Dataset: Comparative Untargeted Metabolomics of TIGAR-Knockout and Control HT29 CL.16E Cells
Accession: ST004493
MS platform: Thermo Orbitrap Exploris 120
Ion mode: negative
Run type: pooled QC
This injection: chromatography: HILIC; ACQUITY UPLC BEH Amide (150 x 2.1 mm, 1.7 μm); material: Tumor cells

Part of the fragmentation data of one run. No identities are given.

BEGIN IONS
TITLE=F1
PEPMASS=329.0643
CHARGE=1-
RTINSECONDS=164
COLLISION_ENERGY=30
70.9461 75
87.9727 49
202.0788 999
203.0864 500
END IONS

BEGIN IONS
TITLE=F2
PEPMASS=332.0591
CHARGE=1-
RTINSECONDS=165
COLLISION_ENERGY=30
142.9729 30
202.0788 999
202.1023 55
203.0865 491
END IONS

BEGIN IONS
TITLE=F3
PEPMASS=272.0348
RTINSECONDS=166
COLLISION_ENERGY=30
97.0410 110
110.0361 38
154.0617 44
159.1014 30
166.0629 72
200.0503 130
202.0788 999
203.0868 466
225.2233 57
272.0336 49
END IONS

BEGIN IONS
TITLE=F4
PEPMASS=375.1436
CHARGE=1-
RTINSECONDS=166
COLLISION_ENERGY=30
102.1365 43
136.9974 32
193.2471 29
197.0928 28
201.0707 53
202.0788 999
203.0862 481
209.0947 31
226.9965 77
259.0316 32
369.1845 29
END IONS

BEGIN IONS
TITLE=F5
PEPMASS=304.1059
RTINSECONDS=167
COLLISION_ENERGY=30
89.9701 34
91.9880 34
113.0367 68
117.0351 48
143.0652 96
153.0675 53
187.0539 32
197.0936 48
202.0788 999
203.0861 477
227.1201 220
268.1291 43
300.2717 32
END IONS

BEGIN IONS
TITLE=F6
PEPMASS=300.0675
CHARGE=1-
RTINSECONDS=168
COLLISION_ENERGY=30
70.9463 28
78.9592 52
96.9603 75
138.9706 58
160.9631 25
198.9911 204
202.0788 999
203.0861 423
END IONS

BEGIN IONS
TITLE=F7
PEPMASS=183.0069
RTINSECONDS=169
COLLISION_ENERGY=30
41.9987 172
54.0541 133
98.0255 130
112.9615 697
122.9761 275
139.0765 999
140.0364 245
END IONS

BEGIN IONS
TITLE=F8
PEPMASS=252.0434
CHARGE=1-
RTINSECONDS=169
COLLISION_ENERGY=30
57.9759 58
61.0743 24
84.9904 42
89.9701 28
94.0299 37
101.8706 27
125.0162 194
152.0272 175
186.1951 30
202.0788 999
203.0862 510
END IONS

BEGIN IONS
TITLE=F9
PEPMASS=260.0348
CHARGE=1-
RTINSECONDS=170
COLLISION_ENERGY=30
98.0250 73
141.0677 54
142.0870 28
166.0631 176
166.0794 34
168.0767 43
201.0712 33
202.0554 67
202.0788 999
203.0864 530
END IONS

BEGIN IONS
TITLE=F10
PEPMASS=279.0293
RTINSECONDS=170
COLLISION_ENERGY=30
80.9651 65
151.0511 59
152.0354 39
169.0628 129
197.0565 58
201.0711 38
202.0788 999
203.0861 447
273.9740 29
END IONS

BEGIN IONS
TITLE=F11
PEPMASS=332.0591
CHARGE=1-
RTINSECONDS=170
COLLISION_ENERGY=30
101.0749 27
125.9194 28
175.0572 28
201.0709 39
202.0788 999
203.0866 454
END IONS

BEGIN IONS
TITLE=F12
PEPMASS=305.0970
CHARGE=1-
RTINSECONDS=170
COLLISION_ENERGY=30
113.0363 40
153.0685 32
180.0771 55
187.0556 25
201.0682 27
202.0788 999
202.1021 57
203.0858 425
210.9447 29
227.1192 93
END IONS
